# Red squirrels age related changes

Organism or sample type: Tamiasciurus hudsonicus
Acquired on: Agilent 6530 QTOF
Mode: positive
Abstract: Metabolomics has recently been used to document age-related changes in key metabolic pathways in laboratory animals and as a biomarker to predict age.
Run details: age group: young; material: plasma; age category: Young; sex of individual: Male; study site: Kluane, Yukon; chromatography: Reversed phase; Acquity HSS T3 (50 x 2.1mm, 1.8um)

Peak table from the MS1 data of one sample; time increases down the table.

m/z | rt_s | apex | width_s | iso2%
553.328 | 1344 | 7.1e3 | 5 | -
565.827 | 1344 | 4.4e3 | 4 | -
272.664 | 1344 | 3.0e3 | 3 | -
473.346 | 1344 | 9.8e3 | 3 | -
553.322 | 1344 | 7.6e3 | 4 | -
549.816 | 1344 | 5.5e3 | 6 | -
813.996 | 1344 | 4.1e3 | 3 | -
810.987 | 1345 | 1.5e4 | 5 | -
805.008 | 1345 | 1.4e4 | 5 | -
809.988 | 1345 | 6.9e3 | 5 | -
548.814 | 1345 | 6.7e3 | 6 | -
625.456 | 1345 | 4.2e3 | 3 | -
809.487 | 1345 | 3.1e3 | 6 | -
517.372 | 1345 | 7.3e3 | 3 | -
354.410 | 1346 | 1.1e4 | 4 | -
504.338 | 1346 | 6.6e3 | 2 | -
561.392 | 1346 | 6.6e3 | 5 | -
605.424 | 1347 | 5.6e3 | 4 | -
959.609 | 1347 | 1.1e4 | 4 | 17
780.979 | 1347 | 1.0e4 | 4 | -
649.449 | 1347 | 5.3e3 | 3 | -
693.475 | 1347 | 3.9e3 | 3 | -
737.500 | 1347 | 3.2e3 | 3 | -
530.791 | 1347 | 3.0e3 | 3 | -
606.417 | 1347 | 2.9e3 | 4 | -
462.298 | 1347 | 2.6e3 | 5 | -
759.954 | 1347 | 2.6e3 | 2 | -
290.641 | 1348 | 1.3e4 | 7 | -
520.807 | 1348 | 1.2e4 | 4 | -
552.316 | 1348 | 7.2e3 | 6 | -
529.794 | 1348 | 5.1e3 | 3 | -
970.670 | 1348 | 4.1e3 | 3 | -
272.668 | 1348 | 3.0e3 | 5 | -
782.501 | 1348 | 2.6e3 | 3 | -
536.370 | 1348 | 1.7e4 | 3 | -
259.633 | 1348 | 1.2e4 | 3 | -
288.642 | 1348 | 9.7e3 | 7 | -
606.309 | 1348 | 6.7e3 | 5 | -
617.278 | 1348 | 4.4e3 | 4 | -
528.810 | 1348 | 2.9e3 | 5 | -
624.282 | 1348 | 2.6e3 | 5 | -
558.353 | 1349 | 9.9e3 | 4 | -
267.646 | 1349 | 4.0e3 | 3 | -
620.398 | 1349 | 3.6e3 | 4 | -
614.260 | 1349 | 3.1e3 | 2 | -
449.322 | 1349 | 2.8e3 | 7 | -
553.328 | 1349 | 2.8e3 | 6 | -
612.324 | 1349 | 7.4e3 | 3 | -
602.298 | 1349 | 6.8e3 | 3 | -
394.760 | 1349 | 5.5e3 | 3 | -
674.423 | 1349 | 4.3e3 | 5 | 49
806.489 | 1349 | 4.1e3 | 3 | 48
788.502 | 1349 | 3.1e3 | 4 | -
267.164 | 1350 | 8.9e3 | 3 | -
326.165 | 1350 | 7.7e3 | 3 | -
104.108 | 1350 | 6.4e3 | 9 | -
543.327 | 1350 | 5.5e3 | 8 | -
305.662 | 1350 | 5.0e3 | 3 | -
351.252 | 1350 | 4.9e3 | 2 | -
365.190 | 1350 | 4.4e3 | 3 | -
385.245 | 1350 | 4.2e3 | 2 | -
566.333 | 1350 | 4.2e3 | 4 | -
324.163 | 1350 | 3.8e3 | 3 | -
311.254 | 1350 | 3.7e3 | 3 | -
328.158 | 1350 | 3.6e3 | 3 | -
728.447 | 1350 | 3.4e3 | 4 | 53
154.599 | 1350 | 3.1e3 | 2 | -
307.229 | 1350 | 6.2e3 | 3 | -
457.792 | 1350 | 6.0e3 | 3 | -
585.375 | 1350 | 4.6e3 | 4 | -
388.760 | 1350 | 4.5e3 | 3 | -
795.998 | 1350 | 2.6e3 | 3 | -
401.267 | 1351 | 8.8e3 | 3 | -
460.282 | 1351 | 5.5e3 | 3 | -
600.327 | 1351 | 5.1e3 | 4 | -
790.000 | 1351 | 4.6e3 | 3 | -
284.642 | 1351 | 4.5e3 | 4 | -
282.644 | 1351 | 4.4e3 | 3 | -
425.282 | 1351 | 2.8e3 | 3 | -
445.273 | 1351 | 2.8e3 | 3 | -
799.002 | 1351 | 2.7e3 | 3 | -
197.120 | 1351 | 1.8e4 | 3 | -
451.794 | 1351 | 1.8e4 | 3 | -
538.318 | 1351 | 1.0e4 | 2 | -
283.642 | 1351 | 8.9e3 | 4 | -
304.155 | 1351 | 8.1e3 | 4 | -
460.780 | 1351 | 7.7e3 | 3 | -
339.287 | 1351 | 7.0e3 | 3 | -
411.206 | 1351 | 6.6e3 | 2 | 41
325.273 | 1351 | 5.7e3 | 3 | -
590.301 | 1351 | 5.0e3 | 4 | -
784.501 | 1351 | 4.8e3 | 2 | -
245.226 | 1351 | 4.3e3 | 3 | -
540.320 | 1351 | 4.2e3 | 4 | -
461.779 | 1351 | 4.1e3 | 2 | -
793.001 | 1351 | 4.0e3 | 3 | -
605.279 | 1351 | 3.8e3 | 3 | -
629.430 | 1351 | 3.2e3 | 3 | -
787.007 | 1351 | 3.0e3 | 2 | -
459.780 | 1351 | 2.8e3 | 2 | -
